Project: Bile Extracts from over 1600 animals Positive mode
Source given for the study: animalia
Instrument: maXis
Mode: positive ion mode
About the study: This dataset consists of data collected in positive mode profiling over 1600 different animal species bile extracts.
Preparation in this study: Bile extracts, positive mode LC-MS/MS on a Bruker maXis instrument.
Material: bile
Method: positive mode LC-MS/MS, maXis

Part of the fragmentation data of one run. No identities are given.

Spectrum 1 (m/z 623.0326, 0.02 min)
|#|mass|abundance|
|:---|:---|:---|
|1|393.970|2160|
|2|413.975|1399|
|3|415.970|1774|
|4|455.990|2174|
|5|475.994|2821|
|6|477.990|3722|
|7|540.008|10000|
|8|541.007|1347|
|9|558.018|3803|
|10|623.032|9114|

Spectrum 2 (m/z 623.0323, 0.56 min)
|#|mass|abundance|
|:---|:---|:---|
|1|331.955|1577|
|2|393.969|2479|
|3|413.981|1768|
|4|415.969|1567|
|5|455.987|2046|
|6|475.993|2559|
|7|477.990|4366|
|8|540.007|10000|
|9|558.018|4438|
|10|623.033|9954|

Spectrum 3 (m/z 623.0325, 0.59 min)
|#|mass|abundance|
|:---|:---|:---|
|1|331.955|1530|
|2|393.970|2328|
|3|413.977|1459|
|4|415.972|1407|
|5|455.989|2046|
|6|475.994|2345|
|7|477.990|3966|
|8|540.005|10000|
|9|558.016|3233|
|10|623.032|7480|

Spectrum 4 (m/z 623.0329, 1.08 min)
|#|mass|abundance|
|:---|:---|:---|
|1|331.956|1448|
|2|393.968|2605|
|3|413.978|1988|
|4|415.974|1630|
|5|455.988|2435|
|6|475.995|2415|
|7|477.988|4263|
|8|540.005|10000|
|9|558.019|3716|
|10|623.032|9848|

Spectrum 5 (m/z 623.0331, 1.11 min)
|#|mass|abundance|
|:---|:---|:---|
|1|331.955|1624|
|2|393.970|2535|
|3|413.978|1828|
|4|415.972|1722|
|5|455.985|2070|
|6|475.991|2419|
|7|477.989|4439|
|8|540.007|10000|
|9|558.019|4109|
|10|623.035|9386|

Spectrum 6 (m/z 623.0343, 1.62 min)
|#|mass|abundance|
|:---|:---|:---|
|1|393.971|2090|
|2|413.975|1723|
|3|415.973|1528|
|4|455.987|1632|
|5|475.997|1700|
|6|477.987|3785|
|7|540.007|10000|
|8|541.008|1404|
|9|558.017|3760|
|10|623.032|8864|

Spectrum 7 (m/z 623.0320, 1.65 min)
|#|mass|abundance|
|:---|:---|:---|
|1|331.956|1817|
|2|393.973|2746|
|3|413.976|1582|
|4|415.973|1262|
|5|455.985|2143|
|6|475.995|2570|
|7|477.990|4476|
|8|540.005|10000|
|9|558.018|3485|
|10|623.032|8910|

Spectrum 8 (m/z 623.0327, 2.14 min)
|#|mass|abundance|
|:---|:---|:---|
|1|331.955|1422|
|2|393.970|2477|
|3|413.974|1599|
|4|415.974|1867|
|5|455.986|1926|
|6|475.994|2600|
|7|477.989|4171|
|8|540.006|10000|
|9|558.017|3882|
|10|623.032|9668|

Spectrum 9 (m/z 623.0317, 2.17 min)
|#|mass|abundance|
|:---|:---|:---|
|1|331.954|1394|
|2|393.970|2363|
|3|413.977|1675|
|4|415.970|1419|
|5|455.986|2028|
|6|475.992|2308|
|7|477.988|3964|
|8|540.007|10000|
|9|558.017|2896|
|10|623.032|7766|

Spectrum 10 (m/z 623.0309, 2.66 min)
|#|mass|abundance|
|:---|:---|:---|
|1|331.951|1452|
|2|393.969|2401|
|3|413.978|1704|
|4|415.970|1509|
|5|455.986|2132|
|6|475.991|2209|
|7|477.988|3909|
|8|540.005|10000|
|9|558.016|3212|
|10|623.030|8808|

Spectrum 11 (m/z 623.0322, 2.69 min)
|#|mass|abundance|
|:---|:---|:---|
|1|331.952|1596|
|2|393.968|2468|
|3|413.975|1693|
|4|415.973|1775|
|5|455.987|2039|
|6|475.993|2399|
|7|477.988|4834|
|8|540.006|10000|
|9|558.018|3069|
|10|623.032|8155|

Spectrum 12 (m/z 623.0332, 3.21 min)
|#|mass|abundance|
|:---|:---|:---|
|1|331.953|1488|
|2|393.971|2204|
|3|413.975|1885|
|4|415.972|1303|
|5|455.983|2103|
|6|475.992|2618|
|7|477.991|3974|
|8|540.007|10000|
|9|558.016|3029|
|10|623.033|8441|

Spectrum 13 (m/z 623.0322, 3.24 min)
|#|mass|abundance|
|:---|:---|:---|
|1|393.970|2575|
|2|413.980|1324|
|3|415.976|1334|
|4|455.986|2068|
|5|475.994|2256|
|6|477.992|4278|
|7|540.005|10000|
|8|541.002|1297|
|9|558.014|3514|
|10|623.035|8592|

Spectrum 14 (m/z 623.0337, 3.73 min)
|#|mass|abundance|
|:---|:---|:---|
|1|331.955|1457|
|2|393.971|2977|
|3|413.977|1775|
|4|415.972|1528|
|5|455.987|2333|
|6|475.991|2707|
|7|477.990|4264|
|8|540.007|10000|
|9|558.016|3468|
|10|623.033|8429|

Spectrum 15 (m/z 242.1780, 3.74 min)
|#|mass|abundance|
|:---|:---|:---|
|1|95.090|587|
|2|123.119|2328|
|3|124.116|665|
|4|140.106|665|
|5|154.125|1014|
|6|167.075|1788|
|7|196.173|10000|
|8|197.178|2152|
|9|224.170|3503|
|10|225.167|930|

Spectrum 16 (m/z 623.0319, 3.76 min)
|#|mass|abundance|
|:---|:---|:---|
|1|393.968|2322|
|2|413.977|1514|
|3|415.970|1553|
|4|455.985|1805|
|5|475.996|2138|
|6|477.989|4513|
|7|540.004|9273|
|8|541.010|1515|
|9|558.018|3486|
|10|623.033|10000|

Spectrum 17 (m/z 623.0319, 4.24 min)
|#|mass|abundance|
|:---|:---|:---|
|1|393.970|2525|
|2|413.979|1658|
|3|415.970|1712|
|4|455.984|2112|
|5|475.992|2859|
|6|477.985|4575|
|7|540.006|10000|
|8|541.011|1380|
|9|558.017|3798|
|10|623.031|8964|

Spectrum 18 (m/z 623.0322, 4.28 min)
|#|mass|abundance|
|:---|:---|:---|
|1|393.970|2424|
|2|413.978|1467|
|3|415.971|1624|
|4|455.986|1814|
|5|475.995|2259|
|6|477.988|3642|
|7|540.006|10000|
|8|541.005|1262|
|9|558.014|2901|
|10|623.031|9609|

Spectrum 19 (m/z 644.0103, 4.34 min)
|#|mass|abundance|
|:---|:---|:---|
|1|462.254|460|
|2|536.268|470|
|3|552.217|884|
|4|552.255|495|
|5|554.107|682|
|6|554.249|10000|
|7|555.256|2773|
|8|556.241|889|
|9|572.256|2551|
|10|573.265|540|

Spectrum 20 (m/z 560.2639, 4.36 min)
|#|mass|abundance|
|:---|:---|:---|
|1|149.142|622|
|2|219.149|525|
|3|223.077|712|
|4|242.003|801|
|5|337.256|746|
|6|415.014|546|
|7|547.248|726|
|8|558.200|1265|
|9|558.252|643|
|10|560.263|10000|

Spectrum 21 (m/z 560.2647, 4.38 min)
|#|mass|abundance|
|:---|:---|:---|
|1|126.026|583|
|2|194.107|537|
|3|255.204|497|
|4|322.272|478|
|5|381.175|504|
|6|422.191|478|
|7|524.236|530|
|8|536.024|570|
|9|558.248|895|
|10|560.258|10000|

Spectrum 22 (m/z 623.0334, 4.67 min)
|#|mass|abundance|
|:---|:---|:---|
|1|393.970|2240|
|2|413.976|1381|
|3|415.974|1260|
|4|455.990|1700|
|5|475.994|2082|
|6|477.990|3940|
|7|540.007|10000|
|8|541.011|1286|
|9|558.014|3144|
|10|623.032|9352|

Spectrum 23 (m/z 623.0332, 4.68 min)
|#|mass|abundance|
|:---|:---|:---|
|1|331.955|1132|
|2|393.969|3130|
|3|413.977|1593|
|4|415.973|1466|
|5|455.987|2060|
|6|475.995|2493|
|7|477.989|3518|
|8|540.006|10000|
|9|558.018|3295|
|10|623.032|8484|

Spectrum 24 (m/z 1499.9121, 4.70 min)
|#|mass|abundance|
|:---|:---|:---|
|1|464.282|10000|
|2|465.285|2379|
|3|482.296|7163|
|4|483.298|2457|
|5|484.293|687|
|6|500.308|4688|
|7|501.304|1281|
|8|999.604|5332|
|9|1000.600|3330|
|10|1001.602|1901|

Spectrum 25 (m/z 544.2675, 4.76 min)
|#|mass|abundance|
|:---|:---|:---|
|1|163.142|291|
|2|281.146|309|
|3|526.206|407|
|4|526.249|1071|
|5|530.313|301|
|6|538.199|410|
|7|539.679|305|
|8|541.243|421|
|9|542.249|555|
|10|544.264|10000|

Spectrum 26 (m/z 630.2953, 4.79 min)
|#|mass|abundance|
|:---|:---|:---|
|1|223.067|999|
|2|355.070|903|
|3|520.230|710|
|4|538.163|671|
|5|538.248|10000|
|6|539.250|3960|
|7|540.255|914|
|8|544.254|1004|
|9|556.265|2910|
|10|557.266|1257|

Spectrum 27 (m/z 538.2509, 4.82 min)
|#|mass|abundance|
|:---|:---|:---|
|1|109.110|378|
|2|145.109|335|
|3|184.077|509|
|4|318.689|331|
|5|459.303|448|
|6|502.184|396|
|7|518.189|331|
|8|520.242|1531|
|9|521.177|509|
|10|538.251|10000|

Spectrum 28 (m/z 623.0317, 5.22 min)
|#|mass|abundance|
|:---|:---|:---|
|1|331.950|1209|
|2|393.970|1952|
|3|415.972|1599|
|4|455.987|2157|
|5|475.992|2027|
|6|477.990|3412|
|7|540.005|10000|
|8|541.007|1285|
|9|558.018|3288|
|10|623.033|7281|

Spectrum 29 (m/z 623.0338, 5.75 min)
|#|mass|abundance|
|:---|:---|:---|
|1|393.969|2079|
|2|413.978|2250|
|3|415.971|1625|
|4|455.989|2424|
|5|475.996|2414|
|6|477.989|4828|
|7|540.005|10000|
|8|541.008|1686|
|9|558.016|3299|
|10|623.035|9657|

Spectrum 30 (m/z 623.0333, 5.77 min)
|#|mass|abundance|
|:---|:---|:---|
|1|331.953|1274|
|2|393.970|2418|
|3|413.977|1736|
|4|415.971|1350|
|5|455.988|2567|
|6|475.995|2393|
|7|477.987|5057|
|8|540.006|10000|
|9|558.015|3381|
|10|623.034|9855|

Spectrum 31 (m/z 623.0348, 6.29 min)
|#|mass|abundance|
|:---|:---|:---|
|1|331.956|1807|
|2|393.974|2541|
|3|413.974|2760|
|4|415.966|1619|
|5|455.986|2486|
|6|475.989|3100|
|7|477.986|3684|
|8|540.008|10000|
|9|558.013|3153|
|10|623.032|9618|

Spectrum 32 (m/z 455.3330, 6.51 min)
|#|mass|abundance|
|:---|:---|:---|
|1|115.019|450|
|2|115.039|1174|
|3|131.084|438|
|4|184.086|539|
|5|274.023|450|
|6|363.284|590|
|7|447.263|463|
|8|455.334|10000|

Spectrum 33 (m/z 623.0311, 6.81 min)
|#|mass|abundance|
|:---|:---|:---|
|1|331.954|1781|
|2|393.969|3058|
|3|413.976|1726|
|4|415.972|2504|
|5|455.983|2380|
|6|475.991|2664|
|7|477.990|4066|
|8|540.008|10000|
|9|558.017|3233|
|10|623.033|9472|

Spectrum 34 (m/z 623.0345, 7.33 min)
|#|mass|abundance|
|:---|:---|:---|
|1|331.955|1406|
|2|393.968|2006|
|3|413.980|1427|
|4|415.975|1657|
|5|455.982|1766|
|6|475.990|1756|
|7|477.986|2987|
|8|540.006|10000|
|9|558.020|2618|
|10|623.033|9440|

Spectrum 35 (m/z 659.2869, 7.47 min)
|#|mass|abundance|
|:---|:---|:---|
|1|104.999|145|
|2|173.128|134|
|3|175.039|143|
|4|184.076|240|
|5|256.273|173|
|6|261.135|152|
|7|337.078|161|
|8|391.171|487|
|9|522.521|272|
|10|659.283|10000|

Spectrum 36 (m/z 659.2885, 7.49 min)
|#|mass|abundance|
|:---|:---|:---|
|1|128.035|435|
|2|184.073|1515|
|3|264.274|540|
|4|522.518|598|
|5|659.280|10000|

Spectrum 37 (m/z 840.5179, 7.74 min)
|#|mass|abundance|
|:---|:---|:---|
|1|146.985|2881|
|2|184.074|10000|
|3|185.083|836|
|4|599.464|793|
|5|652.606|921|
|6|723.489|1744|
|7|724.503|726|
|8|782.497|775|
|9|782.567|2629|
|10|783.569|1092|

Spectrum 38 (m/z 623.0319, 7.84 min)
|#|mass|abundance|
|:---|:---|:---|
|1|331.954|1109|
|2|393.969|3604|
|3|413.973|1439|
|4|455.988|2655|
|5|475.994|2606|
|6|477.983|3264|
|7|540.004|10000|
|8|541.004|1397|
|9|558.012|3405|
|10|623.031|9764|

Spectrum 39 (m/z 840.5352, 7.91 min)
|#|mass|abundance|
|:---|:---|:---|
|1|146.983|2666|
|2|184.074|10000|
|3|577.508|1080|
|4|599.488|1326|
|5|654.623|920|
|6|723.497|920|
|7|782.556|3364|
|8|783.590|973|
|9|837.713|858|
|10|840.539|1011|

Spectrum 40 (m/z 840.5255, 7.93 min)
|#|mass|abundance|
|:---|:---|:---|
|1|146.985|2231|
|2|184.074|10000|
|3|599.497|1469|
|4|723.481|2035|
|5|724.467|950|
|6|778.577|998|
|7|782.545|1909|
|8|782.583|3511|
|9|783.498|1139|
|10|783.584|1509|

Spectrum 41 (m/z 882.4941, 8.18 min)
|#|mass|abundance|
|:---|:---|:---|
|1|184.074|1620|
|2|188.025|582|
|3|303.992|755|
|4|305.899|818|
|5|305.949|2249|
|6|305.982|10000|
|7|306.981|2939|
|8|331.214|590|
|9|764.596|629|
|10|765.579|613|

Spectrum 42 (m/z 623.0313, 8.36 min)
|#|mass|abundance|
|:---|:---|:---|
|1|331.954|1328|
|2|393.972|2583|
|3|413.972|1314|
|4|415.970|2064|
|5|455.988|2456|
|6|475.989|1771|
|7|477.990|3542|
|8|540.006|10000|
|9|558.016|2788|
|10|623.033|8374|

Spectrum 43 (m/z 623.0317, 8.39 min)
|#|mass|abundance|
|:---|:---|:---|
|1|351.956|1472|
|2|393.970|2256|
|3|413.982|2641|
|4|415.964|1300|
|5|455.984|2756|
|6|476.000|2849|
|7|477.989|4538|
|8|540.006|10000|
|9|558.017|4424|
|10|623.037|8267|

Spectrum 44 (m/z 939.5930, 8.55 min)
|#|mass|abundance|
|:---|:---|:---|
|1|142.941|134|
|2|184.072|192|
|3|219.183|95|
|4|305.973|193|
|5|306.996|130|
|6|308.005|105|
|7|661.422|200|
|8|768.561|112|
|9|937.589|189|
|10|939.595|10000|

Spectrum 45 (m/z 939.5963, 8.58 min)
|#|mass|abundance|
|:---|:---|:---|
|1|146.984|291|
|2|184.072|280|
|3|305.983|919|
|4|306.958|299|
|5|415.179|242|
|6|415.301|248|
|7|661.413|353|
|8|937.582|267|
|9|937.638|315|
|10|939.593|10000|

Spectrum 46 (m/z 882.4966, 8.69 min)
|#|mass|abundance|
|:---|:---|:---|
|1|135.007|1152|
|2|146.980|1179|
|3|184.068|864|
|4|184.882|562|
|5|305.980|10000|
|6|306.980|2070|
|7|307.989|713|
|8|764.593|624|
|9|878.640|535|
|10|882.504|1549|

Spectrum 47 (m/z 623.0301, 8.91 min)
|#|mass|abundance|
|:---|:---|:---|
|1|331.953|2027|
|2|393.964|2370|
|3|415.967|2601|
|4|455.992|2230|
|5|475.999|2039|
|6|477.991|5797|
|7|540.005|10000|
|8|541.011|2045|
|9|558.020|2821|
|10|623.036|9085|

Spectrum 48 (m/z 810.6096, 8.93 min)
|#|mass|abundance|
|:---|:---|:---|
|1|146.982|1777|
|2|184.075|10000|
|3|185.074|936|
|4|526.258|457|
|5|627.525|1041|
|6|628.533|352|
|7|751.518|652|
|8|752.485|434|
|9|752.539|386|
|10|810.600|1077|

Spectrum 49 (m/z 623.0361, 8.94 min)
|#|mass|abundance|
|:---|:---|:---|
|1|393.970|1686|
|2|413.981|1640|
|3|415.976|2636|
|4|455.987|2664|
|5|475.994|2407|
|6|477.985|3488|
|7|540.009|10000|
|8|541.005|1752|
|9|558.018|3415|
|10|623.033|8731|

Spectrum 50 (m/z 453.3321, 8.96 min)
|#|mass|abundance|
|:---|:---|:---|
|1|134.999|625|
|2|184.852|552|
|3|184.891|1534|
|4|187.037|10000|
|5|188.021|674|
|6|188.045|746|
|7|205.053|1080|
|8|250.875|576|
|9|286.997|649|
|10|299.047|544|

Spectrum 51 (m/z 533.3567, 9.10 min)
|#|mass|abundance|
|:---|:---|:---|
|1|158.966|1105|
|2|172.987|555|
|3|195.041|10000|
|4|196.046|1564|
|5|200.952|423|
|6|226.952|528|
|7|274.115|374|
|8|354.799|497|
|9|531.395|405|
|10|533.356|1598|

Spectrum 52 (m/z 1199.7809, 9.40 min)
|#|mass|abundance|
|:---|:---|:---|
|1|677.334|236|
|2|1197.742|290|
|3|1199.779|10000|

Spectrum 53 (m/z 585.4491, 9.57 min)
|#|mass|abundance|
|:---|:---|:---|
|1|175.018|497|
|2|176.068|594|
|3|184.884|601|
|4|252.867|546|
|5|345.032|518|
|6|449.185|511|
|7|529.381|629|
|8|529.418|663|
|9|583.603|594|
|10|585.449|10000|

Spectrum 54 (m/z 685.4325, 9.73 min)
|#|mass|abundance|
|:---|:---|:---|
|1|685.432|10000|

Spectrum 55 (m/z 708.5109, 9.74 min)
|#|mass|abundance|
|:---|:---|:---|
|1|495.263|9458|
|2|496.228|1639|
|3|496.265|3838|
|4|551.324|10000|
|5|552.326|3838|
|6|607.387|5640|
|7|608.384|3442|
|8|609.406|1897|
|9|663.454|3801|
|10|664.449|1854|

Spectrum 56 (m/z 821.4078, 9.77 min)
|#|mass|abundance|
|:---|:---|:---|
|1|226.953|341|
|2|685.434|10000|
|3|686.315|391|
|4|686.441|6206|
|5|687.430|1641|
|6|726.472|398|

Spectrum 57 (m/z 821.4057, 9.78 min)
|#|mass|abundance|
|:---|:---|:---|
|1|158.964|755|
|2|226.956|828|
|3|638.629|484|
|4|685.195|352|
|5|685.434|10000|
|6|686.327|771|
|7|686.442|5215|
|8|687.432|1222|
|9|688.453|321|
|10|726.455|465|

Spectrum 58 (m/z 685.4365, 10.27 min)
|#|mass|abundance|
|:---|:---|:---|
|1|134.998|843|
|2|158.967|1379|
|3|175.041|812|
|4|216.927|996|
|5|218.925|858|
|6|359.036|835|
|7|413.082|897|
|8|617.509|2698|
|9|618.526|1433|
|10|685.435|10000|

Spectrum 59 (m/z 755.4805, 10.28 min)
|#|mass|abundance|
|:---|:---|:---|
|1|184.067|947|
|2|216.933|916|
|3|226.953|615|
|4|617.506|1857|
|5|618.490|965|
|6|687.371|971|
|7|687.497|10000|
|8|688.323|645|
|9|688.497|5083|
|10|689.497|1561|

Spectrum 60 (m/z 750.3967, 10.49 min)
|#|mass|abundance|
|:---|:---|:---|
|1|158.971|1143|
|2|216.920|773|
|3|270.978|897|
|4|687.480|1212|
|5|693.337|1349|
|6|709.369|10000|
|7|710.394|7158|
|8|711.380|6831|
|9|712.315|897|
|10|712.394|2410|

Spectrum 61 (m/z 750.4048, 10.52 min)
|#|mass|abundance|
|:---|:---|:---|
|1|158.968|1102|
|2|226.955|1420|
|3|270.978|623|
|4|693.339|629|
|5|709.375|10000|
|6|710.395|5562|
|7|711.379|6333|
|8|712.355|2067|
|9|712.391|2142|
|10|713.415|716|

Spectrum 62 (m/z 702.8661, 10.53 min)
|#|mass|abundance|
|:---|:---|:---|
|1|135.006|508|
|2|158.966|2308|
|3|226.955|10000|
|4|294.920|802|
|5|362.931|1115|
|6|569.382|484|

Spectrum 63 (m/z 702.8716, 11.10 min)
|#|mass|abundance|
|:---|:---|:---|
|1|135.008|569|
|2|158.895|464|
|3|158.931|457|
|4|158.967|3801|
|5|162.061|490|
|6|226.955|10000|
|7|227.955|1205|
|8|294.935|828|
|9|362.928|1324|
|10|483.000|450|

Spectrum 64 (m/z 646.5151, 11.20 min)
|#|mass|abundance|
|:---|:---|:---|
|1|158.962|984|
|2|189.084|477|
|3|204.014|462|
|4|204.101|2003|
|5|226.940|417|
|6|232.133|10000|
|7|233.111|617|
|8|233.138|2360|
|9|412.134|402|
|10|630.484|773|

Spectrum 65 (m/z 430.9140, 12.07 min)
|#|mass|abundance|
|:---|:---|:---|
|1|158.917|1102|
|2|158.969|10000|
|3|161.023|535|
|4|162.050|1257|
|5|176.981|791|
|6|201.128|644|
|7|226.910|613|
|8|226.952|5522|
|9|294.949|698|

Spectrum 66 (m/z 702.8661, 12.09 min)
|#|mass|abundance|
|:---|:---|:---|
|1|156.991|363|
|2|158.966|3074|
|3|216.925|421|
|4|226.908|776|
|5|226.954|10000|
|6|227.960|358|
|7|294.941|1013|
|8|362.934|317|

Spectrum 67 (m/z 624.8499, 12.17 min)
|#|mass|abundance|
|:---|:---|:---|
|1|158.968|2390|
|2|200.956|813|
|3|216.924|1412|
|4|218.918|656|
|5|226.952|2173|
|6|413.976|717|
|7|540.004|2390|
|8|621.916|1013|
|9|622.030|10000|
|10|623.021|1069|

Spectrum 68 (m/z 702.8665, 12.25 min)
|#|mass|abundance|
|:---|:---|:---|
|1|158.967|1886|
|2|184.075|317|
|3|226.953|10000|
|4|294.939|414|
|5|362.924|1115|

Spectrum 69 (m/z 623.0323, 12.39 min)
|#|mass|abundance|
|:---|:---|:---|
|1|290.930|1260|
|2|393.972|2059|
|3|413.979|2206|
|4|415.969|2212|
|5|455.988|2772|
|6|475.985|2425|
|7|477.986|3914|
|8|540.003|10000|
|9|558.011|4180|
|10|623.034|8723|

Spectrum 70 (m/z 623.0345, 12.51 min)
|#|mass|abundance|
|:---|:---|:---|
|1|393.971|2230|
|2|413.979|1624|
|3|415.972|1691|
|4|455.987|2201|
|5|475.990|2592|
|6|477.987|3862|
|7|540.007|10000|
|8|541.012|1596|
|9|558.018|3012|
|10|623.031|8686|

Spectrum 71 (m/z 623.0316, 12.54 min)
|#|mass|abundance|
|:---|:---|:---|
|1|393.970|2603|
|2|413.978|1702|
|3|415.975|1387|
|4|455.986|2051|
|5|475.994|2747|
|6|477.991|4375|
|7|540.005|10000|
|8|541.005|1294|
|9|558.014|2944|
|10|623.033|8359|

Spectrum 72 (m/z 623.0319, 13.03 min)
|#|mass|abundance|
|:---|:---|:---|
|1|331.955|1479|
|2|393.971|2152|
|3|413.978|1749|
|4|415.975|1489|
|5|455.988|2178|
|6|475.993|2556|
|7|477.989|3894|
|8|540.004|10000|
|9|558.017|3354|
|10|623.033|8883|

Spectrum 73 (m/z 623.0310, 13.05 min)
|#|mass|abundance|
|:---|:---|:---|
|1|331.955|1299|
|2|351.959|1329|
|3|393.970|2743|
|4|413.978|1571|
|5|455.987|2282|
|6|475.997|2918|
|7|477.990|3925|
|8|540.006|10000|
|9|558.018|3396|
|10|623.032|8880|

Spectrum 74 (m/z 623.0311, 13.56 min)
|#|mass|abundance|
|:---|:---|:---|
|1|393.970|2247|
|2|413.978|1721|
|3|415.968|1438|
|4|455.988|1991|
|5|475.993|2210|
|6|477.990|4173|
|7|540.004|9642|
|8|541.012|1345|
|9|558.017|3994|
|10|623.031|10000|

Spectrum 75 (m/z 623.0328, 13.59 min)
|#|mass|abundance|
|:---|:---|:---|
|1|331.954|1562|
|2|393.972|3182|
|3|413.978|1936|
|4|415.974|1698|
|5|455.985|2392|
|6|475.993|2334|
|7|477.988|4332|
|8|540.005|10000|
|9|558.015|3928|
|10|623.032|9688|
